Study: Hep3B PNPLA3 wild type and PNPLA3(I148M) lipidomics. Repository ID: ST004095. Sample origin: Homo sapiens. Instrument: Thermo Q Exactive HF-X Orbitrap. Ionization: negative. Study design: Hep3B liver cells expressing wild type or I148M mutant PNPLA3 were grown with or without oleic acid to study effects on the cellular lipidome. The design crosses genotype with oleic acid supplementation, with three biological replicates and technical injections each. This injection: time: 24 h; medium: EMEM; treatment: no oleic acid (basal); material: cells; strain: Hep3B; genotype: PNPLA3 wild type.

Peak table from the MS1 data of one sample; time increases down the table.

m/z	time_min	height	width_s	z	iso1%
485.4196	16.15	5.5e4	37	-	-
723.6257	16.15	5.0e4	11	-	-
567.5359	16.15	4.6e4	25	-	-
952.5593	16.16	6.2e4	5	-	-
841.6248	16.16	5.6e4	31	1	59
698.5855	16.16	4.6e4	4	-	-
311.2227	16.16	3.8e4	36	-	-
829.5872	16.16	3.7e4	18	-	-
769.6237	16.16	3.7e4	4	-	-
708.6145	16.18	3.5e5	6	1	51
890.5884	16.18	3.4e5	6	1	54
662.6089	16.18	1.9e5	5	1	35
1150.7818	16.18	1.6e5	6	1	69
808.6673	16.18	1.1e5	5	1	50
958.5769	16.18	1.0e5	5	-	-
844.6482	16.18	7.1e4	5	-	-
218.8774	16.18	5.7e4	28	-	-
902.6096	16.18	5.6e4	20	-	-
243.1598	16.18	4.4e4	25	-	-
840.6186	16.18	3.9e4	12	-	-
717.6126	16.18	3.8e4	23	-	-
1264.7741	16.19	2.5e5	4	1	74
1332.7608	16.19	6.4e4	6	1	62
954.6418	16.19	6.0e4	27	-	-
1186.7590	16.19	5.5e4	5	-	-
795.5882	16.19	5.1e4	59	-	-
812.6652	16.19	4.4e4	6	-	-
831.5878	16.21	5.4e4	12	-	-
752.6021	16.22	9.4e4	4	1	41
658.4775	16.22	3.9e4	23	-	-
764.6026	16.24	3.0e5	7	1	43
696.6149	16.24	1.7e5	6	1	31
1206.8089	16.24	1.7e5	6	1	65
778.6393	16.24	7.2e4	24	-	-
684.6152	16.24	5.4e4	5	1	50
710.6512	16.25	6.0e4	11	-	-
792.6141	16.27	4.2e4	16	-	-
844.6562	16.28	3.8e4	10	-	-
799.6637	16.31	5.1e4	21	-	-
1130.6282	16.31	4.0e4	23	-	-
772.6078	16.33	3.6e5	5	1	46
868.6879	16.33	2.5e5	5	1	58
927.6709	16.33	1.7e5	17	1	38
912.6697	16.33	1.4e5	41	-	-
719.5861	16.33	8.2e4	54	-	-
642.5598	16.33	7.2e4	10	1	49
1055.6202	16.33	7.0e4	18	-	-
694.5925	16.33	6.5e4	5	-	-
750.5861	16.33	5.2e4	8	-	-
1197.6112	16.33	4.5e4	19	-	-
894.6192	16.34	1.1e5	9	1	43
606.5829	16.34	6.0e4	9	-	-
847.6471	16.34	5.8e4	14	1	76
682.5979	16.34	5.3e4	8	1	67
710.6289	16.36	1.1e5	5	1	57
778.6164	16.36	9.0e4	5	1	51
941.6368	16.36	4.5e4	17	1	87
797.6550	16.37	3.1e5	14	1	47
1061.6373	16.37	1.1e5	20	1	61
920.6367	16.37	5.3e4	15	1	77
372.9013	16.37	3.9e4	25	-	-
993.6504	16.39	2.4e5	19	1	66
1129.6236	16.39	7.1e4	12	-	-
1102.7228	16.39	6.3e4	6	1	80
988.7296	16.39	6.0e4	7	1	71
734.5924	16.39	5.8e4	16	-	-
1123.6065	16.39	4.5e4	21	1	66
1056.6243	16.39	3.8e4	8	-	-
983.8398	16.40	1.2e5	8	1	76
971.6558	16.40	4.9e4	23	-	-
666.6042	16.40	4.6e4	15	-	-
1051.8267	16.42	8.7e4	7	1	83
850.6331	16.43	1.5e5	7	1	55
1175.8147	16.43	6.0e4	5	1	67
214.4242	16.43	4.6e4	12	-	-
779.5595	16.43	4.3e4	19	-	-
1221.8202	16.45	1.3e5	5	1	85
556.5005	16.45	4.2e4	20	-	-
1134.7859	16.46	2.1e5	6	1	75
1316.7666	16.46	1.8e5	6	1	67
812.6190	16.46	1.7e5	10	-	-
1170.7647	16.46	1.3e5	5	1	57
1264.7523	16.46	6.7e4	5	-	-
685.5057	16.46	6.3e4	62	1	54
1197.7831	16.46	4.5e4	4	-	-
1332.7373	16.46	4.2e4	4	-	-
593.5878	16.46	3.7e4	44	-	-
830.6073	16.48	3.5e5	6	1	53
1384.7530	16.48	5.7e4	6	1	102
1310.7493	16.48	4.8e4	4	-	-
737.5795	16.49	6.9e4	52	-	-
646.6142	16.51	5.6e4	5	-	-
312.1719	16.51	4.0e4	16	-	-
910.6589	16.52	2.9e5	9	1	65
695.5955	16.52	1.0e5	5	1	47
792.5807	16.52	4.4e4	6	1	69
874.6999	16.54	2.4e5	6	1	59
668.5759	16.54	1.6e5	5	1	51
632.5984	16.54	1.3e5	5	1	36
796.6671	16.54	9.9e4	5	-	-
939.6798	16.54	7.0e4	28	-	-
685.5432	16.54	6.5e4	4	-	-
978.6449	16.54	4.3e4	5	-	-
249.0329	16.54	4.3e4	30	-	-
753.5319	16.54	4.1e4	7	-	-
811.6721	16.54	4.0e4	16	-	-
898.6995	16.56	9.6e4	6	1	68
708.6146	16.58	8.3e4	6	-	-
1165.7652	16.58	5.3e4	16	-	-
662.6094	16.58	3.9e4	5	-	-
730.5763	16.60	1.5e5	8	1	47
720.5881	16.60	3.7e4	10	-	-
824.6177	16.62	3.0e5	7	1	51
1612.3710	16.62	1.5e5	5	1	108
776.6024	16.62	9.3e4	6	-	-
1611.3697	16.63	9.1e4	5	-	-
1543.3813	16.63	4.2e4	5	1	134
738.5824	16.63	4.0e4	25	-	-
242.9944	16.65	4.4e4	11	-	-
824.5793	16.65	4.3e4	5	-	-
728.6412	16.68	3.5e5	5	1	31
796.6289	16.68	2.8e5	5	-	-
624.5934	16.68	2.7e5	5	1	52
682.6314	16.68	6.6e4	6	-	-
831.5957	16.68	5.6e4	14	-	-
521.4938	16.68	3.8e4	26	-	-
848.6165	16.69	2.3e5	5	1	57
786.6009	16.69	2.1e5	11	1	50
666.6030	16.69	2.1e5	5	-	-
734.5924	16.69	1.7e5	7	-	-
692.9600	16.69	1.1e5	5	-	-
1341.2440	16.69	1.0e5	4	-	-
874.6547	16.69	8.9e4	11	-	-
1398.8903	16.69	7.7e4	5	-	-
760.9983	16.69	7.2e4	5	-	-
215.0920	16.69	5.7e4	8	-	-
314.1120	16.69	5.4e4	30	-	-
667.5132	16.69	3.9e4	27	-	-
214.3896	16.71	1.4e5	10	-	-
778.6575	16.71	1.3e5	5	1	72
496.4816	16.71	8.9e4	117	-	-
1330.2104	16.71	8.2e4	5	1	112
697.9609	16.71	7.7e4	5	-	-
1086.7296	16.71	7.6e4	6	-	-
302.8277	16.71	5.3e4	7	-	-
486.0027	16.71	4.8e4	16	-	-
215.1285	16.71	4.6e4	7	-	-
624.8688	16.71	4.4e4	11	-	-
861.5946	16.71	4.3e4	37	-	-
877.7008	16.71	4.2e4	14	-	-
870.6617	16.71	4.2e4	22	-	-
654.6046	16.72	1.2e5	5	-	-
514.8929	16.72	7.4e4	46	-	-
288.9363	16.72	7.2e4	25	-	-
859.6296	16.72	5.5e4	15	-	-
975.6321	16.72	4.8e4	13	-	-
783.6134	16.72	4.1e4	36	-	-
229.1441	16.72	3.8e4	37	-	-
212.9986	16.72	3.8e4	19	-	-
900.6672	16.74	7.9e4	8	-	-
344.9789	16.74	7.3e4	138	-	-
722.5905	16.74	6.5e4	8	-	-
1210.8043	16.74	5.0e4	6	-	-
486.9965	16.75	6.6e4	53	-	-
1194.8100	16.75	6.5e4	5	-	-
785.6527	16.77	1.6e5	16	1	60
858.6257	16.77	8.9e4	32	-	-
850.6319	16.77	7.7e4	17	-	-
1001.8419	16.77	6.2e4	10	-	-
896.6355	16.77	5.3e4	19	-	-
826.6773	16.79	3.6e5	6	1	52
940.6704	16.79	3.1e5	6	1	49
1059.8896	16.79	1.2e5	6	-	-
991.9013	16.79	1.1e5	7	1	76
862.6580	16.79	1.1e5	4	1	58
982.6541	16.79	7.6e4	19	-	-
1008.6584	16.79	5.4e4	4	-	-
1126.8520	16.79	5.0e4	5	-	-
758.6071	16.80	1.4e5	8	1	50
732.5914	16.80	6.2e4	6	-	-
778.6384	16.80	5.4e4	19	-	-
797.6486	16.80	4.5e4	11	-	-
1117.6239	16.82	5.7e4	14	-	-
1182.8070	16.82	3.9e4	4	-	-
900.6495	16.85	1.4e5	7	1	48
981.6502	16.85	1.3e5	16	-	-
950.6895	16.85	8.4e4	5	1	52
1049.6373	16.85	7.9e4	18	1	53
204.9701	16.85	3.8e4	22	-	-
882.7037	16.86	3.1e5	6	1	57
640.5799	16.86	9.5e4	5	1	38
835.6471	16.86	3.8e4	8	-	-
780.5817	16.88	3.5e5	6	1	43
752.6414	16.88	5.5e4	5	-	-
809.6390	16.89	9.4e4	8	-	-
588.8978	16.89	5.6e4	39	-	-
206.9419	16.89	5.3e4	33	-	-
874.6539	16.89	4.8e4	7	-	-
212.9644	16.89	4.2e4	19	-	-
929.6363	16.89	3.7e4	12	-	-
786.6252	16.91	3.3e5	6	1	56
741.6518	16.91	1.0e5	7	-	-
852.6476	16.91	6.3e4	10	-	-
656.8851	16.91	3.9e4	15	-	-
708.6081	16.92	5.6e4	6	-	-
812.6194	16.92	4.6e4	18	-	-
275.0763	16.92	3.9e4	42	-	-
1083.7627	16.94	1.5e5	11	1	72
1057.7475	16.94	1.5e5	11	1	65
810.6428	16.94	5.7e4	8	-	-
962.6069	16.94	4.3e4	6	-	-
762.5999	16.95	1.6e5	14	-	-
824.6178	16.95	1.3e5	7	1	73
728.6420	16.95	5.4e4	8	-	-
698.6307	16.95	3.9e4	10	-	-
520.9098	16.97	1.2e5	26	-	-
894.6195	16.97	9.7e4	9	1	54
696.6116	16.97	6.3e4	7	1	69
764.6058	16.97	5.5e4	7	-	-
774.6228	16.98	2.8e5	6	1	51
748.6073	16.98	2.5e5	5	1	45
680.6198	16.98	2.2e5	5	1	50
1194.8086	16.98	1.3e5	6	1	87
348.9539	16.98	4.4e4	35	-	-
248.9450	16.98	4.4e4	19	-	-
723.6260	16.98	4.0e4	11	-	-
900.6648	16.98	3.7e4	8	1	83
706.6356	17.00	3.7e5	5	1	53
936.6706	17.00	4.6e4	27	-	-
843.5927	17.01	1.1e5	23	-	-
781.5803	17.01	6.9e4	4	-	-
234.9291	17.03	9.4e4	46	-	-
942.6187	17.04	1.4e5	6	1	50
1685.3861	17.04	8.0e4	4	1	134
1010.6076	17.04	6.4e4	5	-	-
840.6214	17.04	4.4e4	18	-	-
747.6159	17.06	1.7e5	56	-	-
1617.4000	17.06	5.4e4	4	1	157
385.9385	17.06	5.0e4	25	-	-
757.6466	17.06	3.8e4	16	-	-
847.6632	17.07	3.3e5	4	1	73
992.6632	17.07	2.6e5	6	1	56
873.6775	17.07	2.4e5	6	1	62
970.6667	17.07	8.8e4	6	-	-
294.1793	17.07	4.8e4	10	-	-
897.6820	17.07	4.1e4	19	-	-
1097.8596	17.07	4.0e4	34	-	-
953.6937	17.09	9.2e4	14	-	-
1060.6490	17.09	7.3e4	5	1	69
942.7235	17.09	5.4e4	4	-	-
468.8965	17.09	4.4e4	8	-	-
766.6177	17.10	2.1e5	5	1	38
698.6310	17.10	1.6e5	5	1	40
920.6755	17.10	1.0e5	18	1	59
778.6549	17.10	7.4e4	4	-	-
839.6194	17.10	5.8e4	23	-	-
1009.7470	17.12	1.0e5	13	1	76
214.3892	17.12	7.7e4	7	-	-
771.6393	17.12	7.7e4	6	1	53
778.6100	17.12	5.1e4	5	-	-
664.6251	17.12	5.0e4	5	-	-
844.6441	17.12	4.9e4	9	-	-
582.8802	17.12	4.8e4	27	-	-
648.4691	17.12	3.7e4	28	-	-
983.7318	17.13	8.3e4	10	1	63
1411.9029	17.13	6.5e4	8	1	133
779.6154	17.13	5.2e4	4	-	-
228.9053	17.15	2.8e5	53	-	-
868.6049	17.15	1.3e5	7	1	45
294.9514	17.15	8.8e4	12	-	-
936.5927	17.15	5.2e4	6	-	-
954.6966	17.15	4.9e4	13	-	-
736.5838	17.16	8.4e4	7	-	-
274.9767	17.16	4.1e4	54	-	-
838.6334	17.16	4.0e4	9	-	-
894.6610	17.16	3.9e4	8	-	-
368.9614	17.18	7.5e4	29	-	-
1224.8192	17.18	4.8e4	5	-	-
212.9104	17.19	1.8e5	55	-	-
781.6071	17.19	9.0e4	34	-	-
770.6075	17.19	4.8e4	13	-	-
762.6016	17.21	1.6e5	6	-	-
696.6070	17.22	1.3e5	5	1	58
723.6263	17.22	1.1e5	5	1	45
720.5893	17.22	4.6e4	18	-	-
820.6080	17.22	4.3e4	4	-	-
668.6202	17.24	2.7e5	6	1	52
736.6117	17.24	2.5e5	6	1	51
690.6405	17.24	6.4e4	5	-	-
660.6305	17.24	4.5e4	5	-	-
918.6184	17.29	3.2e5	6	1	58
986.6077	17.29	1.1e5	5	1	48
820.6458	17.29	1.1e5	22	-	-
1079.6273	17.29	4.6e4	14	-	-
1036.7664	17.29	4.0e4	7	-	-
872.6383	17.30	2.3e5	20	1	58
685.5056	17.30	6.6e4	68	-	-
710.6501	17.30	5.8e4	11	-	-
945.7274	17.30	5.8e4	17	-	-
230.9858	17.30	4.1e4	61	-	-
481.3320	17.31	8.0e4	19	1	29
870.7043	17.31	7.9e4	6	-	-
1675.3844	17.31	7.7e4	11	-	-
1199.6275	17.31	7.3e4	22	-	-
859.6114	17.31	6.2e4	12	-	-
867.0852	17.31	5.6e4	13	-	-
922.6887	17.31	5.2e4	27	-	-
982.6715	17.31	5.2e4	14	1	51
852.3907	17.31	4.5e4	16	-	-
956.6573	17.31	4.3e4	23	-	-
777.5485	17.31	3.9e4	38	-	-
716.6166	17.31	3.8e4	13	-	-
1064.6571	17.33	1.6e5	15	1	38
1001.8419	17.33	9.0e4	7	1	79
917.6495	17.33	7.3e4	20	-	-
1058.6398	17.33	6.5e4	13	-	-
1011.6400	17.33	6.4e4	18	-	-
584.5325	17.33	4.2e4	22	-	-
650.5164	17.33	3.9e4	33	-	-
989.6498	17.34	1.7e5	14	1	45
1029.8668	17.34	1.3e5	8	1	28
1131.6407	17.34	1.3e5	19	1	63
897.6796	17.34	1.1e5	21	1	38
890.6726	17.34	1.1e5	19	1	50
510.4970	17.34	1.0e5	73	-	-
911.7054	17.34	8.0e4	13	1	48
778.6378	17.34	7.8e4	13	-	-
539.5046	17.34	6.7e4	81	-	-
1125.8490	17.34	5.9e4	8	1	68
859.2202	17.34	5.3e4	13	1	54
960.7442	17.34	5.0e4	5	-	-
485.4198	17.34	4.8e4	22	-	-
1312.1267	17.34	4.2e4	4	-	-
1035.7626	17.34	3.9e4	14	-	-
214.9226	17.34	3.8e4	18	-	-
979.6932	17.34	3.8e4	13	-	-
991.9020	17.36	1.9e5	6	1	79
1059.8897	17.36	1.8e5	6	1	62
241.9959	17.36	9.9e4	122	-	-
821.6486	17.36	7.4e4	23	-	-
860.1419	17.36	5.4e4	15	-	-
812.5845	17.36	4.5e4	67	-	-
1261.5946	17.36	4.3e4	20	-	-
803.6266	17.36	4.1e4	7	-	-
847.6635	17.36	4.1e4	11	-	-
780.6339	17.37	2.2e5	5	1	44
849.6614	17.37	1.4e5	15	-	-
964.7015	17.37	1.0e5	15	1	59
1057.6369	17.37	9.6e4	14	-	-
943.6523	17.37	9.4e4	15	-	-
1125.6221	17.37	8.0e4	18	1	52
962.6857	17.37	6.9e4	16	1	60
1012.6475	17.37	6.5e4	13	-	-
1193.6099	17.37	5.4e4	16	-	-
985.6364	17.37	3.9e4	17	-	-
1742.3691	17.37	3.9e4	6	1	118
1063.6534	17.39	2.7e5	16	-	-
712.6457	17.39	2.2e5	4	1	44
859.7689	17.39	1.0e5	14	-	-
973.6708	17.39	8.4e4	15	1	61
1674.3809	17.39	8.0e4	11	-	-
629.4426	17.39	6.2e4	25	1	45
713.5373	17.39	5.2e4	49	-	-
271.2279	17.39	3.8e4	34	-	-
675.4432	17.39	3.8e4	4	-	-
694.6345	17.40	2.5e5	6	1	42
732.6128	17.40	2.1e5	5	1	50
896.6755	17.40	1.9e5	20	-	-
762.6262	17.40	1.3e5	4	-	-
1760.4070	17.40	1.2e5	4	1	128
1208.8241	17.40	1.0e5	9	1	87
1692.4227	17.40	1.0e5	4	1	102
214.3928	17.40	9.8e4	16	-	-
876.6861	17.40	7.8e4	11	-	-
1759.4038	17.40	6.6e4	5	-	-
1676.3879	17.40	5.6e4	9	-	-
1041.6586	17.40	5.2e4	14	-	-
986.7571	17.40	5.0e4	8	-	-
727.6004	17.40	4.3e4	27	-	-
766.6574	17.40	3.8e4	5	-	-
223.0279	17.40	3.7e4	5	-	-
944.6596	17.42	6.4e4	17	-	-
1200.6298	17.42	4.5e4	14	-	-
670.5911	17.43	3.8e5	7	1	52
634.6144	17.43	2.5e5	7	1	41
697.6103	17.43	2.4e5	7	1	44
794.5960	17.43	8.3e4	7	-	-
795.5922	17.43	7.0e4	17	-	-
894.6202	17.43	5.8e4	11	-	-
580.5756	17.43	4.2e4	10	-	-
1267.6136	17.43	4.1e4	15	-	-
710.6276	17.45	2.5e5	5	1	57
778.6155	17.45	2.1e5	5	1	51
862.6538	17.45	9.7e4	26	-	-
840.6501	17.45	7.9e4	6	1	41
359.0707	17.45	4.8e4	69	-	-
741.5684	17.45	4.1e4	39	-	-
668.6202	17.46	9.9e4	5	1	28
275.0762	17.46	4.2e4	28	-	-
541.4827	17.46	4.1e4	42	-	-
